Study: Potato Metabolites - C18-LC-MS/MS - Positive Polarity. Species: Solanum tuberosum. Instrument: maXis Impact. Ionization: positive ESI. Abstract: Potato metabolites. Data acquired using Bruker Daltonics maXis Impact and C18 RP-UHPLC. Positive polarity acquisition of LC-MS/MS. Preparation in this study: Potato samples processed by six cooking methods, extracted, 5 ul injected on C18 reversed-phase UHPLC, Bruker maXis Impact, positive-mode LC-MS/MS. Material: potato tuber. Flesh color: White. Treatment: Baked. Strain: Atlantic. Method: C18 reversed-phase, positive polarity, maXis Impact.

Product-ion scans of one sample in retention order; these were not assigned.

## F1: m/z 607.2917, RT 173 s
126.0562 (13)
169.1408 (11)
171.0760 (18)
187.0762 (15)
187.1431 (100)
188.1466 (15)
189.0833 (24)
205.0812 (42)
215.1361 (36)
218.1187 (14)
284.1603 (11)
288.1207 (11)
306.1250 (26)
357.1386 (13)
375.1479 (13)
377.0772 (18)
393.1615 (14)
403.2296 (11)
424.2267 (18)
426.2481 (13)
589.2846 (13)
607.2930 (19)

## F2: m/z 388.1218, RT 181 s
84.0794 (7)
91.0519 (9)
92.0012 (6)
96.0441 (6)
98.9715 (6)
112.1102 (6)
115.0868 (7)
119.0461 (6)
120.0442 (100)
121.0474 (13)
133.0878 (7)
141.0248 (6)
155.0947 (6)
163.0360 (27)
169.0466 (7)
199.1118 (7)
202.1252 (6)
212.1029 (8)
226.0902 (6)
227.0862 (7)
283.1036 (6)
324.0893 (6)

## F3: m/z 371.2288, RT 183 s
86.0944 (13)
89.0387 (14)
101.0695 (13)
107.0505 (15)
112.1018 (14)
129.1023 (15)
130.0537 (13)
135.0517 (12)
154.0712 (13)
163.0378 (83)
169.1326 (100)
170.1377 (36)
171.1472 (14)
197.1287 (39)
202.1224 (13)
225.0921 (16)
227.1671 (13)
242.1818 (17)
262.1518 (12)
271.8037 (13)
278.1871 (13)
327.8515 (12)

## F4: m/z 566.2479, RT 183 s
84.0521 (13)
120.0658 (15)
136.0625 (12)
142.0522 (12)
149.0300 (18)
159.0861 (15)
166.0535 (100)
168.0534 (22)
183.1228 (17)
187.1435 (91)
188.1465 (24)
213.0841 (23)
215.1396 (31)
272.1625 (12)
277.0872 (18)
299.1593 (12)
316.0972 (14)
334.1039 (12)
352.1123 (45)
401.1985 (12)
402.2100 (14)
432.7422 (14)

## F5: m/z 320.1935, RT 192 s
82.0642 (16)
93.0452 (17)
110.0716 (100)
111.0718 (17)
112.0839 (25)
119.0486 (15)
120.0793 (22)
129.1012 (53)
136.0842 (20)
136.9216 (15)
141.1145 (17)
155.0895 (17)
186.1240 (25)
194.1324 (16)
209.1427 (16)
219.1447 (20)
220.1104 (26)
229.9688 (15)
237.1294 (15)
267.1238 (16)
269.1778 (15)
283.2006 (19)

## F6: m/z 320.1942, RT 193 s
83.0589 (12)
87.0535 (8)
110.0721 (100)
111.0726 (9)
112.0862 (19)
123.0612 (8)
129.1032 (17)
141.1004 (10)
155.0899 (15)
164.1200 (10)
166.0650 (8)
186.1202 (10)
196.1105 (8)
198.0899 (9)
209.1409 (8)
237.1331 (11)
248.1129 (8)
249.0992 (8)
251.1504 (10)
254.1585 (8)
265.1374 (8)
271.1759 (8)

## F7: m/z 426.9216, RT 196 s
84.0466 (17)
101.0675 (17)
110.0709 (100)
110.1005 (17)
111.0537 (20)
115.0557 (23)
129.1025 (35)
136.0577 (22)
155.0901 (24)
164.1173 (17)
166.0641 (21)
183.1190 (18)
186.1215 (21)
196.1063 (17)
220.1165 (18)
237.1283 (17)
247.1330 (17)
279.1452 (19)
288.2127 (18)
326.1831 (22)
342.2230 (20)
373.2353 (18)

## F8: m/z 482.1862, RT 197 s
97.0305 (20)
115.0405 (18)
139.0399 (65)
140.0454 (10)
141.0389 (12)
145.0507 (21)
150.0785 (10)
166.0611 (20)
167.0786 (12)
169.0553 (15)
170.0520 (11)
171.0648 (100)
183.0632 (12)
185.0852 (10)
195.0692 (11)
200.1367 (13)
233.0957 (23)
249.0770 (31)
249.1273 (14)
251.0825 (10)
261.0879 (11)
267.0929 (19)

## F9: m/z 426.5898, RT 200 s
84.0459 (14)
86.0941 (16)
87.0480 (12)
101.0755 (15)
110.0714 (100)
112.0845 (16)
116.0882 (12)
120.0848 (21)
129.1004 (34)
155.0931 (32)
157.1103 (13)
164.1176 (13)
186.1236 (14)
187.1322 (13)
209.1395 (17)
220.1052 (19)
225.1668 (12)
237.1332 (13)
276.2010 (12)
372.2473 (14)
385.2466 (13)
418.7460 (15)

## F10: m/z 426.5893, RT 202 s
84.0612 (13)
110.0705 (100)
111.0717 (15)
129.1011 (39)
155.0919 (29)
166.0647 (25)
171.1505 (25)
186.1190 (14)
199.1449 (15)
237.1345 (15)
249.0993 (17)
251.1630 (12)
265.1384 (14)
315.2051 (17)
336.8629 (21)
342.2157 (22)
360.8719 (19)
379.7167 (13)
390.2257 (13)
394.1687 (13)
408.2377 (13)
419.7299 (12)

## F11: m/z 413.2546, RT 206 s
84.0835 (37)
101.0693 (22)
112.0861 (37)
112.1397 (19)
115.0872 (75)
129.1014 (94)
136.0731 (33)
153.1035 (27)
171.1481 (100)
181.0620 (33)
183.1128 (23)
186.1248 (44)
191.1163 (23)
196.1043 (20)
198.1270 (23)
222.1198 (20)
226.0797 (22)
226.1171 (39)
232.1117 (21)
279.1562 (19)
342.2164 (26)
393.1822 (19)

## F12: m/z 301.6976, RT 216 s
84.0794 (26)
100.0746 (12)
111.0949 (5)
127.0869 (7)
129.1018 (100)
130.1028 (5)
145.0957 (9)
155.0832 (9)
155.1147 (6)
169.1048 (6)
173.0904 (7)
185.1258 (5)
190.1279 (5)
194.1284 (5)
197.1645 (6)
201.1258 (6)
203.0620 (5)
212.1421 (7)
222.1254 (6)
230.1505 (14)
240.1333 (8)
270.1789 (5)

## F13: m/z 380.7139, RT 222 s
81.0675 (19)
84.0816 (46)
88.0414 (17)
101.0755 (17)
110.0690 (23)
120.0614 (20)
129.1022 (100)
130.1248 (20)
135.0371 (18)
136.0739 (68)
148.0975 (23)
150.0959 (22)
155.1179 (33)
169.1087 (20)
199.1539 (18)
222.1088 (18)
225.1692 (19)
226.1213 (26)
247.0031 (20)
249.1555 (21)
250.0788 (17)
355.1560 (17)

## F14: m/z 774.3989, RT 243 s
147.0418 (17)
163.0384 (100)
228.1334 (37)
233.1464 (14)
258.1129 (16)
297.1214 (22)
299.1711 (15)
315.1318 (22)
355.1240 (18)
357.1773 (24)
426.1650 (14)
428.2153 (21)
443.1871 (19)
471.2189 (24)
497.2402 (17)
528.2772 (14)
539.2451 (23)
542.2543 (49)
638.3132 (18)
655.3494 (15)
656.3464 (17)
774.3963 (72)

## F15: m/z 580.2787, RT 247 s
120.0809 (29)
129.1015 (42)
163.0373 (51)
167.0798 (49)
171.1115 (43)
181.1011 (40)
189.1220 (54)
199.0691 (29)
199.1082 (41)
212.1015 (41)
217.1339 (37)
229.0961 (39)
229.1185 (26)
237.1233 (30)
244.0935 (28)
254.1272 (39)
288.1942 (25)
334.1753 (31)
529.7537 (68)
530.2529 (40)
572.2702 (26)
580.2748 (100)

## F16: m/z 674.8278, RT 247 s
136.0756 (100)
137.0789 (12)
169.1321 (9)
175.1199 (18)
197.1291 (8)
202.0819 (17)
233.0925 (40)
250.1192 (17)
261.0880 (20)
278.1139 (57)
279.1169 (9)
317.1103 (12)
320.1221 (8)
354.2119 (18)
365.1477 (9)
371.2392 (16)
462.1621 (9)
463.1458 (14)
480.1679 (23)
529.3100 (10)
616.3390 (9)
674.8272 (9)

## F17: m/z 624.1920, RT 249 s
145.0271 (2)
177.0546 (14)
393.9714 (3)
413.9785 (2)
455.9871 (2)
475.9915 (3)
477.9893 (5)
540.0059 (14)
558.0158 (4)
622.0284 (100)

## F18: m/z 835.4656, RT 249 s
120.0799 (21)
129.1014 (64)
147.0789 (19)
187.1092 (21)
197.1213 (13)
207.0668 (13)
215.1417 (13)
276.1709 (15)
316.1607 (13)
346.1960 (14)
357.1679 (14)
363.1986 (25)
462.2739 (24)
479.2934 (16)
502.2910 (20)
503.2929 (14)
572.3088 (19)
573.2907 (14)
590.3293 (33)
591.3312 (18)
689.3950 (40)
835.4657 (100)

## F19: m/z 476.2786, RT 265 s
86.0964 (23)
129.1021 (62)
157.0976 (65)
165.0558 (20)
169.1335 (100)
185.0921 (66)
187.1416 (16)
197.1283 (51)
207.0647 (24)
213.1614 (17)
215.1408 (16)
222.1121 (87)
223.1168 (18)
226.1546 (39)
236.1273 (17)
247.1293 (19)
254.1504 (16)
310.2097 (20)
353.2166 (18)
422.2761 (16)
443.2500 (35)
474.2570 (28)

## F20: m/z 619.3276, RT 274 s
110.0709 (17)
183.1485 (29)
187.1445 (19)
211.1449 (14)
262.1496 (11)
331.9529 (15)
343.1961 (15)
346.7115 (16)
393.9700 (22)
413.9751 (14)
415.9718 (10)
425.2121 (25)
446.7349 (44)
447.2370 (19)
455.9903 (23)
470.2715 (16)
475.9912 (24)
477.9872 (39)
486.2720 (10)
489.2787 (12)
540.0059 (100)
558.0151 (40)

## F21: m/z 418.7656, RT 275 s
84.0819 (9)
129.1015 (53)
157.0964 (59)
158.1021 (8)
169.1333 (100)
170.1366 (9)
185.0917 (34)
197.1285 (56)
198.1319 (8)
209.1303 (5)
226.1552 (57)
227.1571 (9)
231.1706 (12)
254.1510 (11)
259.0831 (11)
280.2004 (6)
307.2109 (5)
325.2232 (10)
328.2228 (43)
329.2241 (8)
353.2192 (7)
394.2818 (6)

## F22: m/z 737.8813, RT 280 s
84.0823 (4)
120.0809 (10)
129.1017 (7)
133.0597 (5)
171.1136 (7)
186.1245 (7)
199.1082 (9)
213.0861 (9)
217.1334 (13)
230.1141 (100)
231.1170 (12)
245.1278 (10)
268.1290 (4)
287.1702 (4)
346.1755 (4)
415.1891 (5)
457.2736 (5)
566.7856 (5)
609.3282 (3)
664.3431 (4)
684.4015 (4)
737.8821 (31)

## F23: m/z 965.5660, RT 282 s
129.1022 (6)
169.1359 (5)
197.1263 (11)
226.1553 (58)
227.1600 (6)
296.1230 (7)
314.1312 (4)
325.2219 (2)
328.2234 (19)
329.2240 (4)
367.1930 (4)
413.2056 (3)
422.2748 (7)
510.2616 (4)
553.3692 (31)
554.3756 (10)
638.3507 (4)
749.4882 (5)
834.4765 (2)
947.5581 (9)
948.5574 (7)
965.5642 (100)

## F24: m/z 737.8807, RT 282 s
120.0804 (13)
129.1009 (15)
136.0728 (7)
199.0704 (7)
199.1082 (11)
201.1258 (7)
213.0863 (11)
216.0959 (6)
217.1337 (14)
222.1122 (6)
230.1129 (100)
231.1188 (7)
245.1287 (14)
246.1290 (7)
329.1800 (6)
415.1844 (6)
457.2773 (6)
566.7880 (9)
609.3275 (8)
684.3994 (8)
728.8810 (7)
737.8793 (36)

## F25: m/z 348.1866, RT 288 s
86.0982 (6)
91.0558 (6)
105.0353 (4)
112.1133 (4)
117.0353 (7)
120.0807 (7)
123.0442 (100)
124.0472 (13)
129.1031 (3)
136.0768 (4)
145.0284 (14)
146.0320 (5)
149.0583 (6)
165.0569 (17)
166.0902 (4)
167.1129 (5)
177.0540 (17)
178.0558 (5)
222.1117 (69)
223.1131 (9)
293.1858 (16)
294.1890 (4)

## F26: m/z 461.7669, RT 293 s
104.0527 (11)
110.0699 (25)
120.0793 (100)
129.0997 (39)
130.0477 (16)
130.0834 (11)
132.0780 (12)
136.0753 (17)
137.0745 (12)
147.0730 (14)
159.0885 (15)
162.0905 (17)
170.0565 (10)
185.1635 (14)
188.0685 (31)
197.0995 (15)
205.0908 (17)
207.1109 (36)
230.1255 (14)
251.1497 (11)
266.1601 (20)
268.1397 (14)

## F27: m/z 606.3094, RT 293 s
120.0795 (16)
129.0999 (11)
136.0722 (11)
148.0610 (15)
157.0945 (31)
183.1140 (9)
183.1496 (10)
185.1646 (15)
186.1220 (8)
187.1082 (11)
199.1766 (9)
205.0990 (47)
206.1000 (11)
217.0906 (11)
233.0937 (44)
245.0918 (9)
261.1409 (10)
262.1142 (44)
276.1693 (8)
303.0470 (100)
346.1773 (17)
375.1984 (16)

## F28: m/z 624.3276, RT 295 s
136.0725 (5)
331.9479 (3)
351.9499 (2)
393.9606 (4)
413.9676 (2)
415.9654 (2)
455.9787 (3)
475.9814 (3)
477.9779 (5)
539.9933 (14)
540.9973 (2)
558.0025 (5)
622.0149 (100)

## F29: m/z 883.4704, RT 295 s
147.1092 (2)
187.0676 (10)
200.1351 (2)
228.1297 (2)
244.0869 (2)
260.1919 (5)
271.0549 (2)
283.0983 (4)
301.1088 (12)
302.1087 (2)
369.1685 (2)
373.2732 (4)
397.1642 (6)
483.2085 (2)
487.3123 (4)
493.1938 (2)
511.2037 (18)
512.2054 (4)
596.2890 (2)
624.2852 (17)
625.2884 (6)
883.4702 (100)

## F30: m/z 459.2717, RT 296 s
86.0945 (20)
87.0982 (7)
120.0769 (11)
127.0838 (11)
129.0981 (18)
132.0972 (8)
136.0723 (8)
156.1004 (7)
157.0545 (11)
169.0917 (10)
169.1291 (8)
174.0851 (7)
183.1092 (23)
187.1038 (100)
188.1075 (13)
201.1193 (98)
215.0974 (17)
229.1135 (95)
230.1186 (14)
231.1643 (28)
282.1751 (8)
328.1866 (10)

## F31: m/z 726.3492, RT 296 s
86.0947 (19)
120.0778 (26)
129.0990 (100)
130.0460 (29)
136.0748 (18)
147.0731 (47)
159.0731 (17)
185.1619 (29)
207.1080 (18)
213.1520 (21)
216.0923 (30)
299.1286 (31)
317.1364 (31)
326.1646 (24)
334.1841 (29)
376.7262 (23)
448.2358 (29)
491.2487 (18)
502.2853 (23)
570.3098 (66)
571.3127 (19)
590.3157 (19)

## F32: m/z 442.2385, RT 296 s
84.0785 (40)
102.0524 (26)
110.0689 (18)
120.0774 (32)
129.0992 (79)
130.0839 (17)
136.0730 (62)
147.1103 (18)
159.0738 (28)
169.1295 (34)
183.1098 (100)
184.1151 (20)
187.0682 (41)
197.1237 (17)
200.1358 (24)
201.0861 (19)
216.1318 (15)
226.0802 (25)
237.1198 (26)
244.0900 (17)
260.1946 (21)
301.1078 (40)

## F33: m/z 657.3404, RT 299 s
110.0699 (18)
120.0785 (50)
121.0832 (19)
129.1002 (100)
137.0610 (17)
157.0974 (16)
183.1469 (35)
201.1210 (22)
209.0909 (39)
226.1167 (45)
259.0921 (16)
261.1538 (19)
315.0464 (17)
323.0864 (30)
450.2536 (17)
486.2508 (41)
486.7551 (20)
607.3116 (21)
635.8284 (22)
651.6672 (24)
652.0016 (16)
657.3409 (49)

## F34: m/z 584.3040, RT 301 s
84.0807 (14)
120.0799 (15)
129.1008 (100)
130.0488 (17)
147.0749 (25)
183.1112 (12)
183.1492 (14)
185.1639 (46)
201.1216 (32)
207.1109 (14)
213.1577 (16)
227.1008 (15)
229.1160 (23)
276.1671 (17)
313.1479 (12)
326.1691 (23)
341.1414 (12)
358.1693 (20)
491.2569 (13)
502.2934 (15)
570.3198 (51)
571.3208 (21)

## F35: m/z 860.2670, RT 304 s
86.0979 (8)
110.0720 (4)
124.0421 (7)
129.1029 (9)
136.0752 (7)
169.1339 (5)
175.0393 (24)
187.0712 (4)
197.1276 (4)
201.1255 (7)
204.0882 (5)
207.0660 (100)
208.0686 (12)
213.1593 (5)
369.1184 (6)
851.4637 (4)
855.4659 (4)
856.4842 (5)
856.9896 (6)
857.4866 (4)
857.8262 (4)
857.9782 (4)

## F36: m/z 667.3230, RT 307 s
84.0792 (9)
86.0965 (9)
110.0706 (38)
120.0798 (19)
129.1003 (29)
136.0740 (19)
173.1266 (24)
183.1502 (10)
186.1224 (10)
198.1226 (8)
201.1239 (13)
226.1505 (9)
227.1056 (12)
253.0910 (8)
263.1379 (100)
264.1403 (22)
338.1856 (9)
368.1153 (11)
422.1981 (9)
522.2607 (9)
568.2383 (8)
593.2231 (8)

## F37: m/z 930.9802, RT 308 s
120.0790 (13)
171.1100 (7)
199.1042 (7)
212.1015 (15)
217.1326 (19)
219.1324 (16)
245.1270 (16)
281.1207 (12)
299.1325 (13)
370.2056 (6)
380.1873 (12)
397.1699 (6)
398.1975 (11)
562.2452 (7)
616.3226 (42)
617.3279 (15)
821.9130 (11)
822.4214 (11)
822.9160 (7)
865.4286 (9)
865.9313 (6)
930.9797 (100)

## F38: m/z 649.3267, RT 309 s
86.0959 (20)
120.0792 (100)
129.1006 (32)
136.0750 (26)
169.1300 (18)
177.1000 (50)
183.1112 (20)
200.1395 (20)
205.0952 (15)
211.1060 (34)
217.1315 (39)
218.1346 (15)
226.1168 (20)
228.1317 (29)
233.1254 (32)
243.1426 (14)
245.1260 (28)
261.1185 (21)
267.1323 (18)
302.1444 (26)
421.2193 (19)
568.2705 (28)

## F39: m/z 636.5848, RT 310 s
129.1005 (18)
136.0721 (10)
169.1320 (13)
175.1159 (9)
185.0916 (5)
186.1199 (5)
187.1051 (8)
203.0624 (9)
229.1156 (6)
254.1548 (6)
274.0992 (5)
300.1146 (13)
371.1544 (8)
387.7118 (8)
396.2242 (100)
396.7256 (50)
397.2256 (14)
413.1988 (5)
425.2301 (6)
454.1845 (8)
472.1953 (5)
538.2885 (6)

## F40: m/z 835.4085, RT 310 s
120.0790 (22)
129.0999 (19)
173.1263 (23)
186.0841 (52)
201.1206 (23)
242.1479 (25)
243.1318 (61)
249.1205 (44)
259.1045 (26)
277.1140 (100)
297.1160 (21)
300.1510 (22)
315.1268 (36)
317.1775 (41)
372.1873 (34)
390.1983 (35)
428.2065 (26)
501.2254 (30)
519.2390 (31)
576.2603 (20)
704.3175 (30)
835.4084 (64)

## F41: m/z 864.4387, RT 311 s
86.0945 (5)
120.0792 (6)
129.1007 (7)
147.0740 (4)
183.1473 (7)
187.1419 (5)
207.0648 (4)
211.1447 (7)
246.1394 (5)
326.1612 (4)
343.1927 (13)
474.2115 (4)
486.2503 (4)
486.7513 (5)
607.3143 (5)
700.3731 (4)
806.9155 (5)
855.4225 (18)
855.9277 (22)
856.4271 (14)
856.9305 (4)
864.4381 (100)

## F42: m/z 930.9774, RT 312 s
120.0785 (12)
129.0986 (12)
136.0747 (12)
199.1055 (14)
212.1002 (19)
217.1293 (12)
219.1307 (15)
245.1234 (15)
268.1265 (10)
281.1218 (28)
299.1319 (21)
346.1715 (12)
380.1864 (15)
398.1961 (16)
616.3220 (41)
617.3226 (15)
813.4124 (11)
821.9128 (14)
822.4183 (12)
865.4311 (12)
922.4726 (10)
930.9764 (100)

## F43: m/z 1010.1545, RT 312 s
110.0698 (77)
111.0751 (24)
129.1021 (24)
159.0879 (39)
175.1048 (28)
181.1058 (38)
189.0827 (24)
199.0988 (23)
209.1043 (58)
210.1028 (30)
278.1093 (40)
301.1310 (27)
324.1225 (44)
391.1928 (33)
505.2859 (27)
685.3468 (23)
957.5206 (27)
959.8718 (25)
963.6222 (23)
1005.8577 (30)
1006.4199 (23)
1010.1553 (100)

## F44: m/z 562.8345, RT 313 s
86.0958 (18)
129.1012 (29)
132.1004 (16)
183.1483 (14)
185.1638 (100)
187.1062 (48)
208.1074 (16)
209.0903 (15)
213.1587 (35)
215.1009 (14)
226.1175 (30)
231.1700 (18)
243.1441 (56)
325.1843 (15)
326.1700 (38)
327.1989 (12)
340.1599 (13)
357.1865 (30)
440.2117 (17)
455.2950 (13)
552.3121 (16)
556.3291 (12)

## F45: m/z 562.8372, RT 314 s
86.0963 (20)
129.1017 (26)
132.1009 (13)
183.1491 (21)
185.1647 (100)
186.1673 (14)
187.1073 (43)
208.1079 (18)
209.0928 (25)
213.1595 (37)
215.1017 (13)
225.1345 (11)
226.1189 (33)
231.1700 (16)
243.1453 (41)
325.1858 (13)
326.1706 (42)
327.2003 (12)
340.1619 (14)
357.1874 (27)
440.2129 (15)
455.2968 (11)

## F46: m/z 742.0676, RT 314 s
129.1016 (7)
157.0965 (5)
169.1322 (9)
183.1482 (9)
185.0932 (5)
186.1225 (6)
197.1285 (9)
203.0661 (6)
211.1440 (7)
254.1609 (8)
300.1184 (15)
371.1556 (10)
425.2386 (11)
454.1919 (8)
472.2025 (7)
472.2871 (100)
473.2894 (27)
585.2838 (5)
704.0376 (8)
704.3714 (9)
704.7064 (6)
742.0667 (22)

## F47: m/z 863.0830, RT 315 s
129.1013 (60)
136.0745 (39)
185.1640 (57)
199.1078 (38)
213.1590 (93)
227.1012 (43)
229.1543 (77)
286.1763 (35)
326.1679 (33)
326.2413 (29)
472.2884 (29)
556.3196 (31)
600.3437 (25)
671.3826 (44)
701.8302 (100)
702.3310 (60)
742.0644 (24)
742.4177 (35)
758.3711 (44)
758.8749 (27)
759.3730 (33)
863.0865 (44)

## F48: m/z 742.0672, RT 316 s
129.1014 (18)
169.1330 (15)
173.0925 (12)
183.1479 (15)
185.0930 (11)
197.1278 (13)
203.0653 (11)
211.1434 (10)
233.1518 (9)
244.1283 (10)
254.1630 (13)
300.1174 (16)
325.1060 (11)
371.1533 (12)
425.2340 (12)
454.1885 (9)
455.2550 (14)
472.2874 (100)
473.2886 (25)
704.3679 (10)
740.4526 (12)
742.0649 (15)

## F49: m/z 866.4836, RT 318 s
110.0710 (3)
120.0802 (2)
129.1000 (3)
136.0738 (1)
175.1172 (2)
185.1628 (3)
199.1069 (2)
201.1227 (1)
213.1583 (4)
227.1018 (4)
326.1660 (3)
385.2533 (2)
702.3301 (3)
702.8286 (3)
703.3186 (2)
759.3683 (2)
793.0764 (2)
863.9373 (2)
864.3235 (1)
864.4553 (2)
864.9443 (2)
866.4837 (100)

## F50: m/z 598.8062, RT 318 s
84.0801 (17)
110.0696 (23)
120.0801 (100)
129.1014 (58)
131.1197 (14)
136.0746 (44)
159.0901 (17)
166.0862 (18)
183.1145 (16)
187.1074 (20)
200.1376 (15)
211.1048 (18)
217.1339 (18)
223.1069 (19)
228.1319 (19)
243.1005 (21)
243.1443 (23)
245.1299 (18)
270.1200 (18)
323.1327 (15)
467.2249 (16)
567.2748 (15)

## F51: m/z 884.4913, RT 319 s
120.0776 (1)
129.1018 (1)
204.0881 (1)
453.1669 (4)
454.1784 (1)
880.4585 (2)
881.4504 (1)
882.4747 (39)
882.8139 (1)
884.4901 (100)

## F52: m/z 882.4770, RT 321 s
114.0877 (3)
129.0535 (2)
129.1006 (5)
136.0726 (2)
147.0643 (3)
203.0677 (2)
204.0817 (3)
253.1961 (3)
271.2035 (2)
275.1075 (3)
506.2190 (3)
552.8245 (4)
553.3248 (2)
757.7729 (2)
840.1075 (2)
865.4536 (2)
866.4725 (3)
867.4722 (2)
878.4391 (3)
879.4594 (5)
880.4553 (4)
882.4763 (100)

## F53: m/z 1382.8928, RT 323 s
110.0720 (18)
130.0640 (16)
163.0586 (10)
183.1423 (11)
201.1399 (8)
204.0863 (7)
221.1045 (20)
249.0977 (67)
250.1028 (12)
292.1360 (10)
320.1303 (28)
435.1625 (100)
436.1639 (27)
729.6075 (8)
1232.1616 (7)
1325.8521 (11)
1358.1639 (8)
1358.8779 (9)
1375.2249 (8)
1377.5468 (10)
1378.2323 (11)
1382.9108 (21)

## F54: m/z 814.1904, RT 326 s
86.0971 (41)
120.0796 (31)
129.1016 (100)
136.0735 (65)
143.1161 (30)
187.1443 (74)
197.1323 (27)
201.1233 (69)
215.1373 (52)
226.1555 (23)
229.1176 (70)
233.1269 (49)
237.1193 (27)
240.1350 (39)
245.1855 (77)
261.1222 (36)
344.1588 (70)
362.1677 (51)
606.3384 (25)
614.3054 (27)
762.8892 (26)
798.4005 (23)

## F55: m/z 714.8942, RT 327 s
129.1010 (17)
136.0764 (7)
169.1328 (10)
183.1480 (6)
197.1282 (10)
201.1234 (6)
203.0661 (9)
211.1429 (6)
215.1382 (6)
229.1155 (6)
274.1057 (6)
300.1190 (11)
371.1548 (10)
425.2388 (7)
454.1938 (9)
472.2023 (10)
500.3094 (6)
509.3122 (8)
552.8290 (100)
553.3295 (60)
553.8309 (22)
585.2891 (8)

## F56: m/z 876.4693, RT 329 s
102.0555 (23)
110.0673 (22)
120.0798 (15)
126.0544 (37)
129.1015 (36)
136.0771 (15)
138.0537 (30)
141.1029 (15)
147.0776 (22)
163.0649 (22)
173.1309 (14)
185.1661 (14)
186.0761 (15)
204.0836 (14)
227.1013 (17)
440.2115 (13)
752.4122 (14)
755.3860 (14)
873.4667 (14)
873.8111 (17)
874.4554 (17)
876.4692 (100)

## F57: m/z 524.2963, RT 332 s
84.0808 (4)
85.0285 (5)
97.0280 (4)
120.0824 (4)
127.0388 (5)
129.0539 (10)
129.1021 (4)
136.0756 (3)
145.0495 (4)
147.0639 (5)
155.0806 (2)
398.3406 (100)
399.3452 (30)
400.3457 (6)

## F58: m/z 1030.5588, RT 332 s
129.0997 (4)
155.0851 (2)
186.0772 (2)
187.0815 (2)
191.0752 (1)
197.1257 (2)
199.0713 (2)
201.1275 (2)
204.0858 (1)
216.1404 (1)
297.2062 (1)
341.1476 (1)
433.1650 (2)
435.1645 (1)
436.2392 (1)
663.0453 (2)
851.4846 (1)
884.5044 (1)
915.6337 (1)
1028.5453 (2)
1029.0272 (2)
1030.5588 (100)

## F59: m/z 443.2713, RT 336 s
85.0287 (3)
129.0547 (3)
398.3429 (100)
399.3458 (28)
400.3481 (4)

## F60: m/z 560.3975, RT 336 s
560.3994 (100)

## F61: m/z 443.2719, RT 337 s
85.0287 (5)
129.0537 (2)
398.3427 (100)
399.3472 (28)
400.3492 (4)

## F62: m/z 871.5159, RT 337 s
868.5095 (100)
869.5123 (71)
871.5153 (5)

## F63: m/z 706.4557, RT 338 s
706.4554 (100)
